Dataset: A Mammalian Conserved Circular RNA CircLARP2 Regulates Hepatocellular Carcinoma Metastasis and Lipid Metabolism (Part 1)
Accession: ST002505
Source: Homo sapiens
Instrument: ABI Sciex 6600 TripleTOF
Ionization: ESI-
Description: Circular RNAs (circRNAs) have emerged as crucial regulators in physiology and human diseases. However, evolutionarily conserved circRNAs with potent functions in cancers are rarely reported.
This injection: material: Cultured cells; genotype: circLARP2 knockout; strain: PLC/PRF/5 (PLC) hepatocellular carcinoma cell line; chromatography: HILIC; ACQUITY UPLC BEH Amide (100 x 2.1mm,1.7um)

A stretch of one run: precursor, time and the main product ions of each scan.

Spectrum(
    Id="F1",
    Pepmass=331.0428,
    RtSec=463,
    peaks=[(57.9734,28),(78.9589,1000),(96.0068,28),(96.0439,28),(96.9729,166),(120.9747,55),(128.0421,83),(150.9792,111),(159.0115,55),(170.9595,55),(174.9695,83),(182.9351,28),(200.9450,28),(210.9909,28),(214.9567,111),(241.0037,55),(241.0168,55),(258.9289,28),(259.0216,666),(280.8636,28)]
)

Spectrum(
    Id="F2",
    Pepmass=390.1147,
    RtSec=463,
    peaks=[(59.0093,200),(78.9576,1000),(96.9688,200),(98.0218,200),(115.0028,200),(127.0518,800),(128.0325,200),(132.0237,200),(132.0317,400),(146.0460,200),(156.9293,400),(156.9399,400),(169.0632,200),(174.9398,400),(179.0448,200),(184.0753,400),(197.0540,400),(226.0837,600),(244.0937,400),(274.1063,400),(282.0493,400),(378.0194,400)]
)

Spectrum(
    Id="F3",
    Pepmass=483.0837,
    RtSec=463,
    peaks=[(78.9576,246),(96.9688,693),(96.9771,123),(100.0424,246),(128.0309,246),(143.0424,184),(144.0322,123),(153.0651,123),(158.9247,123),(160.0071,123),(168.9901,554),(175.0253,123),(178.0178,377),(179.0467,184),(197.0540,123),(254.0860,184),(272.0861,307),(300.0428,1000),(304.0648,800),(306.0798,184),(313.0340,123),(313.0564,184)]
)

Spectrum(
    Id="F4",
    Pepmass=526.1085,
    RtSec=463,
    peaks=[(78.9614,136),(96.9619,68),(111.0206,68),(128.0341,68),(143.0441,68),(162.0040,136),(171.0697,68),(175.0215,68),(180.9847,68),(197.0580,136),(197.0935,68),(210.9929,68),(272.0861,136),(282.0376,136),(300.0428,341),(306.0552,205),(307.0762,136),(323.0219,205),(350.0883,136),(483.0883,136),(503.1286,136),(526.1128,1000)]
)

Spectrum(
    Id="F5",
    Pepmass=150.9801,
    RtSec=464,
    peaks=[(78.9564,1000),(102.0537,124)]
)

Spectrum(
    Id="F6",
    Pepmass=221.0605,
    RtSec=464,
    peaks=[(78.9576,1000),(78.9651,500),(120.0107,500),(134.0267,250)]
)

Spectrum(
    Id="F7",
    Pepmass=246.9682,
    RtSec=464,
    peaks=[(40.0175,26),(41.9996,91),(54.0359,13),(56.0488,65),(68.0472,39),(72.0071,13),(74.0229,314),(78.9601,1000),(110.0471,39),(111.0576,13),(113.0671,13),(116.0267,13),(125.0734,175),(138.9298,26),(139.0540,146),(150.9774,192),(151.0499,26),(156.9381,39),(157.0631,52),(174.9453,257),(183.0415,39)]
)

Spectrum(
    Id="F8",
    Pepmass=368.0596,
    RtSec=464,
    peaks=[(58.0279,128),(70.0660,256),(74.0084,128),(74.0229,512),(78.9613,512),(96.9715,833),(114.0539,1000),(125.0719,256),(127.0835,128),(128.0309,256),(130.0324,128),(134.0446,128),(138.9745,128),(143.0474,384),(153.0703,256),(169.0632,128),(171.0054,128),(171.0660,256),(171.0733,256),(177.0256,128),(192.0349,384),(197.0520,128)]
)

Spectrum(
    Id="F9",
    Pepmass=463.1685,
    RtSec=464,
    peaks=[(78.9551,170),(96.0067,170),(96.9729,256),(113.0358,341),(128.0325,1000),(145.0627,170),(146.0459,787),(150.9757,85),(153.0703,85),(196.0709,256),(214.0799,256),(243.0651,426),(254.0837,170),(304.0550,170),(316.1068,170),(323.0067,170),(323.0244,341),(323.0497,256),(324.0176,170),(334.1111,170),(343.1194,531),(446.1416,170)]
)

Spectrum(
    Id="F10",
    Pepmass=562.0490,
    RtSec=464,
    peaks=[(78.9576,262),(96.9688,565),(111.0147,29),(128.0341,59),(146.0426,29),(158.9247,146),(168.9846,29),(176.9358,59),(241.0102,1000),(242.0103,29),(243.0695,59),(260.0968,29),(300.0475,59),(312.9420,59),(320.0261,260),(320.9770,88),(323.0294,88),(338.9882,870),(381.9966,88),(448.0074,59),(490.0122,59),(562.0461,404)]
)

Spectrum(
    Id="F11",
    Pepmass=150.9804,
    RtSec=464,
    peaks=[(78.9601,1000)]
)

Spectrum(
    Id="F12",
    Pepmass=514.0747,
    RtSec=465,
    peaks=[(78.9564,180),(96.9605,60),(105.9932,60),(128.0341,180),(143.0423,180),(153.0598,60),(155.0778,60),(166.9741,60),(168.9919,120),(170.9962,60),(175.0122,60),(179.0485,120),(181.0622,60),(182.0885,60),(197.0559,180),(198.9977,60),(254.0769,468),(272.0906,1000),(304.0599,703),(323.0269,180),(338.0265,120),(338.0471,240)]
)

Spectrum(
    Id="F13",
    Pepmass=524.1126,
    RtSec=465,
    peaks=[(96.9660,152),(97.0352,76),(100.0002,76),(105.9932,76),(128.0357,304),(143.0440,228),(146.0459,76),(153.0685,76),(160.0017,152),(175.0159,152),(177.0387,152),(179.0448,152),(185.0565,380),(197.0559,228),(219.0405,152),(254.0814,304),(272.0906,734),(288.0536,152),(304.0623,774),(306.0674,1000),(338.0497,152),(348.0746,152)]
)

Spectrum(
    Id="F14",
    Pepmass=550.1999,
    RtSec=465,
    peaks=[(78.9588,125),(96.9729,251),(154.0471,251),(198.0414,376),(213.0963,501),(214.0820,251),(243.0235,501),(300.0427,251),(304.0574,376),(306.0748,376),(311.1102,251),(323.0294,501),(333.1384,501),(368.1134,376),(412.1296,251),(412.1496,376),(431.1219,251),(488.1633,376),(506.1429,251),(532.1699,1000),(533.1914,251),(550.2001,251)]
)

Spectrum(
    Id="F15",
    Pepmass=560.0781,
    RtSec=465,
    peaks=[(78.9576,73),(96.9701,453),(100.0353,24),(128.0261,24),(161.0396,24),(186.9959,24),(198.9897,24),(199.0056,97),(242.1065,24),(258.2126,24),(259.0238,415),(282.0469,73),(295.1149,24),(300.0524,1000),(301.0414,24),(301.0512,24),(304.0378,24),(304.0648,24),(306.0871,48),(338.9856,48),(339.0943,48),(542.1972,48)]
)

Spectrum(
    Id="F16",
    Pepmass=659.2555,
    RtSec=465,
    peaks=[(96.9688,206),(241.0037,103),(259.0057,51),(300.0524,103),(313.0340,154),(338.0368,154),(338.9934,154),(346.0537,103),(352.1472,256),(370.1517,206),(387.1881,103),(467.1590,624),(467.1833,546),(468.1831,103),(484.1883,103),(580.0602,103),(623.2109,154),(623.2635,103),(641.2291,612),(642.2222,103),(642.2542,154),(659.2551,1000)]
)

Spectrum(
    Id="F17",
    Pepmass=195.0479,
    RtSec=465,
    peaks=[(75.0115,1000),(78.9614,500),(110.9851,500),(159.8969,500),(176.8891,250),(176.9041,250)]
)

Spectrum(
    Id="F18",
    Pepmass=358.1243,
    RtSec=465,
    peaks=[(74.0266,103),(78.9589,1000),(96.0068,207),(96.9702,310),(102.0551,103),(113.0642,103),(114.0539,310),(125.0703,207),(125.0766,103),(127.0502,207),(128.0389,414),(145.0577,103),(146.0477,310),(167.0903,207),(168.9883,517),(178.8888,310),(178.8944,207),(183.0340,207),(199.1028,207),(199.1127,310),(225.0897,310),(243.0936,207)]
)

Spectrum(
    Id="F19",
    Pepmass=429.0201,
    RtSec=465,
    peaks=[(78.9576,344),(96.9702,1000),(101.0229,46),(114.0554,46),(128.0357,46),(136.9643,23),(143.0424,46),(154.0157,23),(160.9220,23),(168.9901,511),(171.0807,46),(198.9957,23),(204.9846,23),(241.0103,23),(241.1062,23),(256.0923,23),(259.0170,313),(267.0040,23),(300.1060,23),(331.1564,23),(411.1718,23),(429.0210,23)]
)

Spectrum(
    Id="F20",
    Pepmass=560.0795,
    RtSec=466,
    peaks=[(78.9589,46),(96.9674,255),(128.0309,18),(143.0474,18),(168.9865,28),(198.9997,46),(213.1004,18),(259.0148,150),(281.0779,18),(300.0476,1000),(301.0561,28),(304.0648,18),(338.0421,18),(346.0433,18),(426.0256,18),(448.0016,18)]
)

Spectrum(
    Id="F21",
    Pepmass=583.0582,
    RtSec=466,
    peaks=[(78.9576,39),(96.9674,298),(150.9826,19),(158.9212,19),(168.9865,39),(171.9769,19),(176.9415,39),(210.9950,19),(241.0081,180),(259.0193,177),(260.0221,39),(280.0282,39),(300.0476,39),(301.0439,19),(302.0394,19),(323.0270,1000),(324.0253,39),(338.9831,78),(360.9719,39),(562.0328,39),(562.0529,39),(583.0625,39)]
)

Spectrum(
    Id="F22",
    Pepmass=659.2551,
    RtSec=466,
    peaks=[(96.9674,215),(168.9737,54),(168.9901,54),(170.0421,54),(211.0031,54),(214.0635,54),(214.0759,108),(259.0215,161),(270.0756,54),(300.0379,54),(306.0748,54),(312.0528,215),(323.0295,611),(346.0616,215),(352.1393,606),(353.1552,108),(370.1625,215),(426.0314,108),(467.1743,654),(623.2145,108),(641.2292,1000),(659.2552,512)]
)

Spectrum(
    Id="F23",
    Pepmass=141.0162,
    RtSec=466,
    peaks=[(59.0147,1000),(59.9064,16),(78.9165,16)]
)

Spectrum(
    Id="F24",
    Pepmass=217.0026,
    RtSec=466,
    peaks=[(59.0180,1000),(78.9589,503),(88.0384,126),(111.0044,251),(156.9717,126),(156.9910,126),(157.1231,126)]
)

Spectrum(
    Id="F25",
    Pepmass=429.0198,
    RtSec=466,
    peaks=[(59.0136,25),(78.9602,496),(96.9688,1000),(101.0272,51),(128.0342,13),(150.9810,25),(168.9884,582),(169.9964,13),(174.9417,38),(174.9584,25),(178.8851,25),(180.0258,13),(187.0018,25),(228.9494,13),(229.0110,25),(241.0104,38),(259.0194,237),(282.9753,25),(347.0533,13)]
)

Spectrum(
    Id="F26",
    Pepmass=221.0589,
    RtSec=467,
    peaks=[(78.9564,1000),(120.0092,1000),(134.0317,1000)]
)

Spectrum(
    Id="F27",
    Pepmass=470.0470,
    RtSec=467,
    peaks=[(78.9602,352),(96.9675,195),(111.0192,10),(123.0499,10),(128.0310,10),(134.0480,31),(138.9746,10),(155.0446,21),(158.9177,21),(166.9778,21),(168.9884,365),(174.9807,21),(185.0509,21),(199.0018,52),(210.9951,21),(259.0217,21),(282.0424,52),(299.1163,21),(300.0453,1000),(301.0465,31),(305.0950,21),(346.0619,21)]
)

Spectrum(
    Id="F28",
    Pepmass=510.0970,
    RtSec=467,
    peaks=[(78.9589,193),(96.9744,386),(128.0342,97),(143.0458,193),(158.9248,97),(160.0018,97),(166.9742,193),(168.9811,193),(168.9921,386),(169.0030,193),(171.0331,193),(171.0496,193),(177.0238,97),(179.0393,97),(179.0581,193),(198.9958,97),(205.0290,290),(272.0909,386),(288.0682,193),(300.0478,1000),(304.0552,290),(306.0627,386)]
)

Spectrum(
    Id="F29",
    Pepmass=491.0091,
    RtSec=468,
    peaks=[(78.9576,1000),(96.9702,103),(111.0236,41),(128.0325,21),(138.9779,21),(148.9625,21),(150.9861,21),(153.0634,21),(158.9247,41),(166.9742,783),(167.0468,21),(167.9761,41),(199.0037,41),(210.9991,62),(241.0060,41),(243.0302,41),(259.0148,41),(300.0379,103),(323.0270,589),(328.0493,41),(329.0171,62),(402.9872,83)]
)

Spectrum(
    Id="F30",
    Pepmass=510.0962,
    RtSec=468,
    peaks=[(74.0218,236),(78.9576,472),(96.9688,236),(127.0519,236),(128.0310,354),(143.0441,354),(160.0071,236),(166.9742,354),(171.0311,354),(171.0422,472),(197.0521,236),(205.0269,354),(210.0898,354),(226.0817,354),(254.0681,236),(259.0193,236),(272.0861,472),(288.0657,236),(304.0379,236),(304.0576,590),(306.0675,1000),(323.0397,472)]
)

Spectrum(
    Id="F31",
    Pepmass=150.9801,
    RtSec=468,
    peaks=[(78.9551,1000)]
)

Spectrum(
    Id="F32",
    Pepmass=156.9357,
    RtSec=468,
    peaks=[(59.0125,1000),(78.9589,287),(138.9199,115)]
)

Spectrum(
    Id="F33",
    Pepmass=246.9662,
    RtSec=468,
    peaks=[(40.0228,30),(41.9996,60),(56.0499,45),(59.0093,15),(68.0472,15),(74.0242,500),(78.9576,1000),(80.9591,15),(110.0471,30),(125.0719,60),(138.9249,30),(139.0491,75),(140.9244,30),(148.9659,188),(150.9809,110),(151.0500,30),(156.9399,60),(158.9265,30),(158.9442,45),(174.9472,167),(183.0302,30),(183.0435,30)]
)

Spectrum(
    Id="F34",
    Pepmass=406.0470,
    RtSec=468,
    peaks=[(78.9601,1000),(96.9674,99),(111.0177,25),(148.9573,25),(148.9728,25),(161.0718,25),(166.9760,99),(174.9454,25),(187.0921,74),(216.0789,74),(218.0850,25),(227.9999,74),(230.0988,171),(262.0790,25),(274.0761,74),(292.0814,25),(294.9388,25),(294.9533,25),(306.9876,25),(352.9731,49)]
)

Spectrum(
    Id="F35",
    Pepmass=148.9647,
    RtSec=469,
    peaks=[(78.9589,1000),(148.9625,63)]
)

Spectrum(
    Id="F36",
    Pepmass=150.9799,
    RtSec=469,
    peaks=[(78.9589,1000)]
)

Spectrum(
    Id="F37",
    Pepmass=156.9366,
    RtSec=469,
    peaks=[(59.0136,1000),(61.0176,96),(78.9564,191),(138.9282,239)]
)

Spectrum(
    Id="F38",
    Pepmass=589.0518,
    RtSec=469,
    peaks=[(78.9626,74),(96.9660,74),(166.9760,55),(176.9303,18),(185.0432,18),(185.0527,37),(185.0642,37),(197.0521,18),(201.0466,18),(211.0073,18),(231.0419,37),(259.0171,37),(290.9682,18),(300.0477,18),(312.9421,37),(328.9356,37),(329.0222,1000),(330.0298,37),(363.0440,18),(442.0023,18),(443.0251,37)]
)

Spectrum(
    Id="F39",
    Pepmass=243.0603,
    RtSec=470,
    peaks=[(62.9624,28),(78.9601,1000),(96.9743,55),(113.0358,28),(156.0049,28)]
)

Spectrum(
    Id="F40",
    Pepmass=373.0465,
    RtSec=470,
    peaks=[(59.0125,76),(78.9576,1000),(96.9674,833),(128.0326,152),(132.0318,76),(138.9796,76),(146.0460,76),(150.9758,76),(168.9902,76),(179.0787,76),(205.0269,76),(205.0430,76),(210.9991,152),(241.0736,152),(243.0214,76),(275.0004,76),(312.9297,76)]
)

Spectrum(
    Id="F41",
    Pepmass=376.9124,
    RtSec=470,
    peaks=[(60.9934,250),(78.9614,1000),(96.9688,750),(128.0294,250),(148.9676,500),(158.9230,500),(166.9724,250),(176.9284,250),(208.9346,500),(250.9311,250),(250.9444,250),(260.8998,250),(282.0400,250),(288.8867,250),(312.8949,250)]
)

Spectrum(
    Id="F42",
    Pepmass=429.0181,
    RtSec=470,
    peaks=[(59.0136,48),(78.9576,960),(80.9655,96),(96.9702,1000),(116.0691,24),(135.0503,24),(138.9762,24),(145.0628,24),(148.9642,24),(158.9283,48),(166.9742,352),(168.9865,797),(178.8851,96),(180.8979,48),(196.8963,24),(208.9305,24),(236.9419,24),(241.0147,48),(258.9968,24),(259.0194,288),(261.0201,48),(300.9124,48)]
)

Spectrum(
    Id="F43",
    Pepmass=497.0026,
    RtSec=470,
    peaks=[(78.9589,382),(96.9702,316),(113.0388,21),(138.9812,14),(143.0458,14),(153.0669,28),(166.9742,359),(167.0432,14),(176.9359,14),(185.0527,154),(197.0600,75),(231.0462,37),(267.0109,14),(272.9490,14),(295.0305,28),(295.0499,14),(300.0477,14),(304.0551,14),(316.1144,14),(329.0146,1000),(330.0221,21),(408.9923,14)]
)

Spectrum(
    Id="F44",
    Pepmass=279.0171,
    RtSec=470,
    peaks=[(78.9614,1000),(80.9643,114),(109.0677,152),(148.9592,23),(153.0600,171),(166.9743,23),(169.0488,23)]
)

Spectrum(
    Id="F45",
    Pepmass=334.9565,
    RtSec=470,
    peaks=[(78.9577,1000),(96.9689,23),(148.9643,20),(166.9743,114)]
)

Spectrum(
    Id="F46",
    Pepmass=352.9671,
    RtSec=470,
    peaks=[(78.9577,1000),(96.9716,120),(148.9660,46),(166.9761,261),(184.9821,190),(288.9729,15),(318.9716,15),(352.9655,15)]
)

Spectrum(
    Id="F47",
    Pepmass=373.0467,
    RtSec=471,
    peaks=[(62.9591,45),(78.9589,1000),(81.0313,45),(96.9675,411),(111.0074,135),(111.0133,45),(123.0562,45),(145.0561,45),(146.0444,45),(155.0552,45),(158.9231,90),(166.9743,90),(166.9834,45),(176.9248,45),(179.0751,45),(205.0271,45),(241.0716,45),(290.9612,45),(373.0504,90)]
)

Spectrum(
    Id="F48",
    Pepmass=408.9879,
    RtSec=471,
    peaks=[(78.9614,993),(96.9716,714),(148.9540,143),(148.9609,428),(158.9249,1000),(166.9634,143),(166.9743,143),(176.9379,571),(208.9266,286),(211.0033,143),(226.9341,143),(275.0052,286),(311.0040,428),(354.9614,143)]
)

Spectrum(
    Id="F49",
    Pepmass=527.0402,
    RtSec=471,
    peaks=[(78.9614,520),(96.9661,208),(148.9643,104),(158.9160,104),(166.9725,104),(192.0292,208),(226.9447,208),(236.0604,104),(259.0218,208),(267.0065,1000),(346.9644,104),(429.9999,104)]
)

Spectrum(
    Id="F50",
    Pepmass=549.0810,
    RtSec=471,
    peaks=[(78.9639,147),(96.9675,221),(111.0222,532),(168.9866,74),(206.9712,74),(224.9740,147),(259.0218,74),(267.0157,221),(289.0278,221),(290.9660,147),(305.0117,147),(305.0264,147),(323.0298,147),(402.9932,147),(437.0389,147),(437.0536,389),(437.0800,147),(438.0618,74),(506.0961,74),(549.0774,1000)]
)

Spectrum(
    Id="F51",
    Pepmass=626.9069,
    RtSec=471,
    peaks=[(78.9614,58),(96.9675,58),(111.0148,29),(210.9972,29),(289.0254,29),(290.9660,145),(297.0107,58),(312.9473,595),(313.9449,29),(323.0248,58),(329.0301,58),(350.9910,29),(353.3642,29),(392.8913,58),(392.9135,58),(414.8989,1000),(415.9012,58),(437.0536,58),(549.0708,29),(549.0971,29),(567.1450,58),(626.9108,530)]
)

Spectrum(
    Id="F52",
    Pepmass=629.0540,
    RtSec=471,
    peaks=[(78.9589,40),(96.9689,105),(111.0178,16),(111.0281,16),(210.9993,80),(272.9446,16),(272.9585,16),(280.0191,16),(290.9660,16),(305.0067,76),(305.0215,65),(312.9498,24),(323.0248,312),(329.0174,32),(384.9853,115),(414.8960,43),(517.0222,77),(531.0690,347),(532.0668,24),(549.0774,47),(611.0434,40),(629.0588,1000)]
)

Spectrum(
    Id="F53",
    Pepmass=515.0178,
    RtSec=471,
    peaks=[(78.9602,292),(96.9578,73),(96.9689,292),(155.0499,146),(158.9178,73),(166.9761,292),(167.9817,73),(184.9840,628),(185.0567,73),(231.0356,73),(272.0887,73),(273.0978,73),(295.0380,73),(329.0225,1000),(331.0161,73),(331.0289,73),(346.0594,73),(435.1258,73),(460.9393,73)]
)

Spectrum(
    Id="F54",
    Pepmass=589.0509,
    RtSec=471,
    peaks=[(78.9602,49),(96.9675,82),(96.9758,16),(167.0505,16),(185.0586,33),(197.0404,16),(197.0522,33),(231.0442,49),(259.0196,49),(289.0302,16),(290.9684,49),(291.9568,16),(295.0284,33),(296.9987,33),(297.0180,33),(300.0430,33),(312.9473,66),(327.9910,33),(328.9307,33),(329.0250,1000),(330.0198,33),(426.8936,33)]
)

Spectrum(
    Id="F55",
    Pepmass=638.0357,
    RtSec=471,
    peaks=[(96.9716,43),(153.0670,43),(176.9323,43),(192.9845,43),(259.0218,43),(282.0402,43),(290.9684,1000),(295.0163,43),(297.0132,43),(300.0455,43),(304.0553,43),(305.0092,43),(306.0703,43),(312.9548,43),(329.0148,359),(337.0020,87),(346.0437,87),(346.0724,87),(378.0061,43),(380.0058,43),(402.9847,174),(511.0648,43)]
)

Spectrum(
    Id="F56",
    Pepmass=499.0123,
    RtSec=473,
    peaks=[(78.9564,121),(96.9688,343),(158.9177,48),(166.9760,72),(168.9884,72),(179.0580,48),(184.9820,48),(185.0527,72),(197.0580,72),(254.9468,48),(272.9537,48),(289.0348,48),(290.9658,48),(295.0330,96),(312.9496,48),(329.0222,1000),(330.0196,96),(331.0210,121),(384.1226,48),(384.9850,72),(402.9901,72),(419.0562,48)]
)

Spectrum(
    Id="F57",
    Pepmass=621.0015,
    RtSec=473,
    peaks=[(78.9601,16),(96.9688,76),(111.0192,16),(185.0546,16),(192.9902,16),(197.0521,12),(272.9514,19),(290.9682,815),(291.9685,19),(295.0281,16),(297.0009,12),(305.0065,12),(323.0296,61),(327.9756,12),(328.9254,67),(329.0197,1000),(330.0119,16),(330.0272,30),(384.9906,16),(402.9873,139),(403.9921,19),(408.8985,22)]
)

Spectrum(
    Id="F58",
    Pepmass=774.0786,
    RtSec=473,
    peaks=[(158.9230,19),(254.0815,19),(272.0838,19),(290.9658,846),(304.0551,19),(306.0774,83),(329.0172,37),(402.9929,19),(480.5870,19),(482.1037,1000),(483.0977,47),(484.1019,19),(774.0732,53)]
)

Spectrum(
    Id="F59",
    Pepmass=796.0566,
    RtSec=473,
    peaks=[(290.9658,296),(306.0676,22),(311.9784,22),(312.9471,1000),(312.9819,21),(313.9547,22),(482.0945,400),(482.1253,66),(483.0977,22),(504.0779,88),(504.1126,44),(505.0911,22),(584.0199,22),(584.0471,186),(584.0607,44),(774.0654,44),(796.0571,671)]
)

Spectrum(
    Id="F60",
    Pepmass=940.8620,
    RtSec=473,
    peaks=[(290.9586,55),(312.9546,165),(312.9695,27),(313.9497,27),(482.0790,27),(482.1068,27),(504.0652,55),(584.0267,27),(626.9034,27),(648.8414,54),(648.8987,312),(649.8834,27),(728.7663,27),(728.8118,27),(728.8383,110),(796.0730,55),(940.8618,1000)]
)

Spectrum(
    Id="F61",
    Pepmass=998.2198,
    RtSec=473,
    peaks=[(78.9589,31),(290.9370,31),(290.9634,1000),(291.9662,31),(312.9446,31),(648.8843,31),(998.2057,776)]
)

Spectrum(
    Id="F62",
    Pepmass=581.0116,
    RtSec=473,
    peaks=[(78.9602,68),(96.9688,169),(158.9266,34),(160.0054,34),(168.9829,34),(176.9304,34),(192.9923,34),(211.0012,34),(241.0017,34),(250.9779,34),(254.0772,34),(272.0793,34),(272.0978,34),(272.9538,34),(289.0349,217),(290.9731,1000),(306.0751,68),(323.0247,68),(338.9911,68),(402.9902,68),(483.0948,68),(563.0364,68)]
)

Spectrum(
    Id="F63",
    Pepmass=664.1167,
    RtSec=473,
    peaks=[(211.0012,53),(290.9587,53),(290.9803,107),(312.9448,214),(319.0292,53),(329.0147,107),(350.9804,53),(373.0394,107),(392.9106,53),(397.0072,53),(402.9818,53),(403.0128,53),(403.9809,53),(404.0063,160),(414.8816,53),(414.9016,53),(452.9435,53),(541.0400,53),(627.9243,53),(645.9315,53),(664.1207,1000)]
)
